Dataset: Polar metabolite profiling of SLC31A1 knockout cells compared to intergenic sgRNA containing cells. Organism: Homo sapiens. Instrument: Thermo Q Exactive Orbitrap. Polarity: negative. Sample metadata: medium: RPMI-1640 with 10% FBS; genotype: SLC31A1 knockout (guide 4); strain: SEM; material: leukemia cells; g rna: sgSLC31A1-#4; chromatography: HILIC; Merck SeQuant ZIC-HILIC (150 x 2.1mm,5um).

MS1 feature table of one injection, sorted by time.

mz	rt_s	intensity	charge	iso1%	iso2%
336.075	619	4.1e5	-	-	-
202.072	619	3.4e5	-	-	-
319.048	619	2.5e5	-	-	-
279.072	619	2.2e5	-	-	-
318.083	619	2.1e5	-	-	-
428.064	619	1.8e5	-	-	-
206.067	619	1.7e5	-	-	-
321.064	621	1.3e6	-	-	-
73.029	621	6.4e5	-	-	-
165.029	621	6.2e5	-	-	-
365.073	621	5.4e5	-	-	-
130.023	621	3.6e5	-	-	-
163.018	621	3.4e5	-	-	-
400.070	621	3.2e5	-	-	-
198.062	621	2.7e5	-	-	-
453.088	621	1.9e5	-	-	-
163.080	621	1.8e5	-	-	-
290.052	622	9.9e5	-	-	-
228.015	622	7.7e5	-	-	-
423.078	622	7.5e5	-	-	-
435.095	622	5.3e5	-	-	-
434.095	622	1.9e5	-	-	-
337.058	623	3.7e5	-	-	-
437.094	623	2.4e5	-	-	-
386.073	623	1.9e5	-	-	-
375.093	623	1.9e5	-	-	-
217.035	624	2.0e6	1	9	-
316.068	624	1.2e6	1	13	-
252.072	624	1.0e6	-	-	-
250.057	624	9.0e5	-	-	-
287.041	625	1.1e6	1	15	-
280.067	625	9.9e5	-	-	-
225.040	625	4.3e5	-	-	-
185.046	625	3.9e5	-	-	-
195.030	625	2.9e5	-	-	-
197.913	625	2.7e5	-	-	-
124.004	625	1.8e5	-	-	-
363.057	626	1.1e6	1	11	-
341.073	626	8.5e5	1	12	-
291.072	626	5.8e5	-	-	-
151.994	626	5.0e5	-	-	-
166.015	626	4.7e5	-	-	-
307.031	626	4.4e5	-	-	-
291.053	626	3.5e5	-	-	-
308.070	626	2.2e5	-	-	-
277.020	626	2.1e5	-	-	-
264.044	626	1.9e5	-	-	-
189.040	628	9.6e5	-	-	-
458.902	628	8.0e5	-	-	-
113.024	628	6.3e5	-	-	-
197.996	628	5.6e5	-	-	-
193.014	628	5.0e5	-	-	-
351.074	628	3.5e5	-	-	-
447.058	628	2.2e5	-	-	-
173.009	629	1.8e6	1	7	-
111.009	629	5.7e5	-	-	-
444.059	629	2.8e5	-	-	-
380.064	629	2.7e5	-	-	-
154.003	629	2.3e5	-	-	-
385.061	629	2.1e5	-	-	-
439.036	629	1.7e5	-	-	-
311.062	630	4.6e5	-	-	-
350.090	630	4.0e5	-	-	-
481.064	630	3.3e5	-	-	-
425.038	631	2.5e5	-	-	-
154.996	631	1.8e5	-	-	-
177.040	632	1.5e6	-	-	-
381.048	632	5.8e5	-	-	-
118.998	632	4.7e5	-	-	-
243.014	632	3.7e5	-	-	-
602.987	632	3.1e5	-	-	-
349.094	632	1.7e5	-	-	-
260.041	633	7.3e5	-	-	-
407.027	633	4.8e5	1	26	-
463.053	633	3.9e5	-	-	-
497.058	633	3.8e5	-	-	-
215.067	633	2.1e5	-	-	-
75.026	633	1.7e5	-	-	-
228.996	634	8.5e5	-	-	-
282.083	634	6.0e5	-	-	-
409.043	634	4.4e5	-	-	-
437.006	634	3.4e5	1	31	-
163.019	634	2.9e5	-	-	-
393.048	634	2.6e5	-	-	-
244.939	634	2.2e5	-	-	-
247.031	634	1.9e5	-	-	-
456.993	636	1.2e6	1	19	30
534.969	636	8.8e5	1	19	-
189.021	636	2.5e5	-	-	-
394.992	636	1.7e5	-	-	-
438.982	637	2.2e6	1	17	-
437.019	637	1.7e6	1	15	-
384.057	637	1.0e6	-	-	-
419.047	637	7.0e5	1	25	-
118.998	637	6.1e5	-	-	-
118.051	637	4.1e5	-	-	-
647.006	637	3.7e5	-	-	-
507.043	637	2.4e5	-	-	-
466.101	637	2.2e5	-	-	-
452.994	637	2.0e5	-	-	-
87.009	638	4.9e5	-	-	-
310.988	638	3.4e5	-	-	-
266.998	638	2.6e5	-	-	-
509.059	638	2.1e5	-	-	-
215.020	641	2.2e6	1	9	-
312.094	641	5.1e5	-	-	-
97.029	641	4.2e5	-	-	-
127.004	641	3.0e5	-	-	-
413.057	641	1.7e5	-	-	-
453.993	643	7.5e5	-	-	-
251.041	644	1.1e6	-	-	-
302.052	644	8.1e5	1	14	-
460.900	644	4.3e5	-	-	-
127.040	644	2.9e5	-	-	-
154.981	644	2.5e5	-	-	-
335.026	644	2.3e5	-	-	-
259.022	644	1.8e5	-	-	-
307.067	645	2.3e6	1	11	-
197.978	645	4.6e5	-	-	-
230.067	645	3.5e5	-	-	-
373.041	645	3.3e5	-	-	-
288.917	645	2.7e5	-	-	-
349.041	645	2.6e5	-	-	-
236.077	645	1.8e5	-	-	-
435.078	645	1.8e5	-	-	-
407.083	646	8.5e5	1	21	-
385.026	646	7.7e5	-	-	-
225.004	646	3.7e5	-	-	-
172.025	646	2.5e5	-	-	-
144.030	646	2.1e5	-	-	-
337.041	647	5.5e5	-	-	-
320.031	647	4.0e5	-	-	-
313.020	647	3.3e5	-	-	-
253.056	648	3.6e5	-	-	-
407.008	648	3.4e5	-	-	-
179.008	648	2.4e5	-	-	-
333.059	649	5.3e5	-	-	-
71.014	649	4.7e5	-	-	-
322.031	649	2.3e5	-	-	-
219.032	651	2.3e6	-	-	-
131.035	651	7.1e5	-	-	-
198.986	651	6.7e5	-	-	-
408.971	651	4.5e5	-	-	-
306.083	651	4.5e5	-	-	-
133.008	651	2.9e5	-	-	-
586.984	651	2.6e5	-	-	-
163.032	651	2.5e5	-	-	-
131.015	651	2.5e5	-	-	-
203.000	651	1.8e5	-	-	-
336.093	651	1.8e5	-	-	-
168.991	652	2.2e6	-	-	-
347.002	652	8.8e5	-	-	-
556.974	652	6.7e5	1	24	-
290.020	652	6.2e5	-	-	-
376.998	652	6.1e5	-	-	-
88.988	652	5.3e5	-	-	-
218.035	652	5.0e5	-	-	-
72.993	652	4.8e5	-	-	-
244.046	652	3.7e5	-	-	-
430.959	652	3.4e5	-	-	-
270.062	652	2.6e5	-	-	-
351.027	652	2.3e5	-	-	-
378.961	652	2.3e5	-	-	-
572.977	652	2.0e5	-	-	-
276.929	652	1.9e5	-	-	-
448.073	652	1.8e5	-	-	-
352.982	653	9.2e5	-	-	-
246.030	653	4.9e5	-	-	-
91.022	653	2.9e5	-	-	-
104.035	653	2.3e5	-	-	-
449.038	653	2.2e5	-	-	-
88.988	653	2.1e5	-	-	-
90.752	653	1.9e5	-	-	-
430.043	653	1.9e5	-	-	-
361.022	653	1.8e5	-	-	-
156.001	653	1.8e5	-	-	-
247.027	654	2.2e6	1	11	-
348.026	654	1.6e6	-	-	-
474.949	654	1.0e6	1	23	-
105.047	654	5.0e5	-	-	-
280.978	654	3.7e5	-	-	-
382.993	654	3.1e5	-	-	-
163.113	654	2.8e5	-	-	-
274.025	654	2.8e5	-	-	-
189.004	654	2.6e5	-	-	-
506.059	654	2.5e5	-	-	-
306.047	654	2.1e5	-	-	-
220.035	654	1.9e5	-	-	-
220.147	654	1.8e5	-	-	-
161.046	655	1.7e6	-	-	-
275.021	655	1.1e6	-	-	-
237.025	655	9.7e5	-	-	-
378.049	655	7.6e5	1	29	-
397.975	655	7.3e5	1	40	-
305.032	655	6.5e5	-	-	-
365.053	655	6.4e5	-	-	-
71.014	655	6.3e5	-	-	-
78.959	655	2.8e5	-	-	-
336.057	655	2.5e5	-	-	-
324.987	655	2.1e5	-	-	-
304.036	655	2.0e5	-	-	-
96.969	656	8.4e5	-	-	-
414.052	656	5.9e5	-	-	-
408.059	656	3.3e5	-	-	-
377.052	656	2.6e5	-	-	-
114.020	656	2.5e5	-	-	-
140.983	656	2.1e5	-	-	-
364.057	656	1.8e5	-	-	-
86.025	658	6.0e5	-	-	-
705.972	658	4.8e5	1	37	-
329.051	658	4.2e5	-	-	-
104.991	658	3.6e5	-	-	-
248.041	658	2.8e5	-	-	-
481.077	658	2.8e5	-	-	-
154.003	658	2.3e5	-	-	-
482.059	658	2.0e5	-	-	-
153.992	658	1.8e5	-	-	-
236.041	659	1.9e6	1	8	-
421.042	659	1.7e6	-	-	-
350.073	659	4.1e5	-	-	-
456.008	659	2.8e5	-	-	-
545.967	659	2.8e5	-	-	-
306.064	659	2.1e5	-	-	-
99.009	660	2.3e6	-	-	-
263.475	660	1.8e6	2	21	-
134.046	660	1.8e6	-	-	-
321.027	660	1.6e6	-	-	-
426.022	660	1.1e6	-	-	-
245.030	660	1.0e6	-	-	-
403.033	660	7.5e5	-	-	-
219.015	660	7.1e5	-	-	-
507.043	660	6.5e5	-	-	-
319.031	660	2.9e5	-	-	-
278.052	660	2.2e5	-	-	-
348.038	660	2.2e5	-	-	-
392.904	660	2.1e5	-	-	-
158.009	660	1.9e5	-	-	-
392.028	661	1.3e6	-	-	-
452.049	661	9.0e5	1	23	-
226.036	661	6.7e5	-	-	-
197.979	661	4.1e5	-	-	-
391.032	661	3.9e5	-	-	-
154.004	661	2.3e5	-	-	-
105.048	661	2.2e5	-	-	-
264.474	661	2.1e5	-	-	-
127.040	661	2.0e5	-	-	-
402.036	661	1.9e5	-	-	-
321.046	662	2.2e6	1	13	-
315.036	662	1.6e6	1	13	-
206.031	662	9.9e5	-	-	-
201.040	662	6.3e5	-	-	-
451.053	662	6.1e5	-	-	-
105.023	662	4.2e5	-	-	-
162.041	662	4.0e5	-	-	-
579.065	662	3.9e5	-	-	-
467.048	662	3.1e5	-	-	-
496.062	662	2.7e5	-	-	-
154.996	662	2.7e5	-	-	-
335.006	662	2.6e5	-	-	-
213.040	662	2.0e5	-	-	-
281.051	663	1.5e6	1	11	-
146.009	663	1.3e6	-	-	-
497.058	663	1.2e6	1	17	-
74.025	663	7.7e5	-	-	-
335.073	663	6.6e5	-	-	-
286.919	663	6.4e5	-	-	-
197.996	663	5.2e5	-	-	-
453.033	663	4.1e5	-	-	-
297.025	663	3.3e5	-	-	-
198.060	663	2.8e5	-	-	-
609.078	663	1.9e5	-	-	-
217.046	663	1.9e5	-	-	-
149.009	664	1.1e6	-	-	-
277.037	664	5.2e5	-	-	-
365.017	664	4.5e5	-	-	-
537.054	664	3.7e5	-	-	-
135.071	664	2.3e5	-	-	-
426.982	666	1.7e6	1	21	-
154.014	666	9.1e5	-	-	-
433.043	666	6.4e5	-	-	-
312.094	666	4.0e5	-	-	-
504.959	666	3.4e5	-	-	-
527.069	667	1.7e6	1	20	-
204.051	667	1.3e6	-	-	-
295.067	667	7.7e5	-	-	-
377.016	667	5.0e5	-	-	-
111.009	667	5.0e5	-	-	-
526.072	667	4.3e5	-	-	-
118.014	667	4.0e5	-	-	-
402.995	667	4.0e5	-	-	-
157.014	667	3.6e5	-	-	-
378.037	668	1.2e6	-	-	-
240.999	668	9.2e5	-	-	-
414.068	668	7.7e5	-	-	-
406.031	668	5.3e5	-	-	-
541.066	668	2.3e5	-	-	-
407.027	669	2.1e6	1	13	-
103.004	669	1.6e6	-	-	-
173.009	669	1.0e6	-	-	-
184.025	669	5.1e5	-	-	-
416.040	669	4.2e5	-	-	-
735.982	669	3.9e5	-	-	-
399.042	669	3.2e5	-	-	-
135.012	669	2.8e5	-	-	-
437.005	669	2.6e5	-	-	-
290.008	669	2.3e5	-	-	-
193.008	669	1.9e5	-	-	-
324.057	669	1.7e5	-	-	-
135.024	670	2.2e6	-	-	-
565.049	670	1.9e6	1	23	-
135.072	670	1.1e6	-	-	-
135.023	670	8.2e5	-	-	-
161.009	670	6.6e5	-	-	-
272.041	670	6.0e5	-	-	-
380.036	670	6.0e5	-	-	-
135.021	670	4.6e5	-	-	-
197.998	670	3.7e5	-	-	-
307.031	670	2.5e5	-	-	-
404.083	670	2.4e5	-	-	-
208.046	670	2.1e5	-	-	-
534.969	671	2.1e6	1	20	9
307.048	671	1.9e6	-	-	-
117.019	671	1.8e6	-	-	-
423.046	671	1.0e6	-	-	-
240.015	671	6.5e5	-	-	-
87.009	671	5.7e5	-	-	-
616.996	671	4.9e5	-	-	-
422.984	671	4.0e5	-	-	-
154.996	671	2.3e5	-	-	-
440.998	671	1.9e5	-	-	-
435.059	673	2.1e6	1	17	-
647.006	673	1.8e6	1	23	-
89.024	673	1.5e6	-	-	-
438.982	673	1.5e6	1	17	-
306.052	673	5.1e5	-	-	-
71.014	673	4.3e5	-	-	-
105.757	673	3.8e5	-	-	-
235.170	673	1.8e5	-	-	-
280.994	673	1.7e5	-	-	-
437.018	674	1.9e6	1	15	-
88.988	674	1.6e6	-	-	-
171.030	674	5.8e5	-	-	-
278.057	674	4.0e5	-	-	-
423.256	674	3.8e5	-	-	-
306.940	674	2.3e5	-	-	-
346.042	674	1.8e5	-	-	-
164.989	674	1.7e5	-	-	-
279.053	675	1.9e6	-	-	-
135.036	675	1.7e6	-	-	-
135.038	675	8.0e5	-	-	-
434.062	675	5.4e5	-	-	-
479.048	675	4.8e5	-	-	-
308.051	675	2.6e5	-	-	-
206.936	675	1.8e5	-	-	-
135.026	676	1.9e6	-	-	-
229.035	676	8.2e5	-	-	-
422.795	676	3.5e5	-	-	-
207.008	676	3.4e5	-	-	-
266.052	676	3.3e5	-	-	-
439.053	676	1.7e5	-	-	-
343.031	677	4.1e5	-	-	-
375.038	677	2.8e5	-	-	-
134.986	677	2.8e5	-	-	-
199.170	677	1.9e5	-	-	-
155.035	677	1.8e5	-	-	-
495.043	678	6.3e5	-	-	-
285.025	678	2.2e5	-	-	-
134.047	679	6.0e5	-	-	-
491.048	679	4.4e5	-	-	-
271.046	679	4.2e5	-	-	-
244.046	679	1.8e5	-	-	-
229.959	679	1.8e5	-	-	-
308.062	679	1.7e5	-	-	-
350.042	681	7.8e5	-	-	-
392.028	681	6.3e5	-	-	-
99.009	681	3.9e5	-	-	-
362.005	681	3.8e5	-	-	-
291.083	681	3.0e5	-	-	-
135.015	681	2.5e5	-	-	-
231.062	681	2.4e5	-	-	-
135.049	681	2.3e5	-	-	-
267.015	681	2.1e5	-	-	-
437.094	681	1.9e5	-	-	-
260.992	681	1.9e5	-	-	-
179.020	682	8.0e5	-	-	-
275.052	682	3.7e5	-	-	-
269.030	682	2.3e5	-	-	-
419.064	682	2.3e5	-	-	-
108.992	682	2.2e5	-	-	-
256.046	682	2.0e5	-	-	-
319.067	682	2.0e5	-	-	-
201.982	682	1.9e5	-	-	-
289.020	682	1.8e5	-	-	-
221.030	683	1.9e6	1	10	-
135.070	683	5.5e5	-	-	-
197.910	683	2.3e5	-	-	-
305.062	683	1.8e5	-	-	-
436.041	683	1.8e5	-	-	-
247.046	684	1.9e6	1	13	-
262.057	684	1.9e6	1	10	-
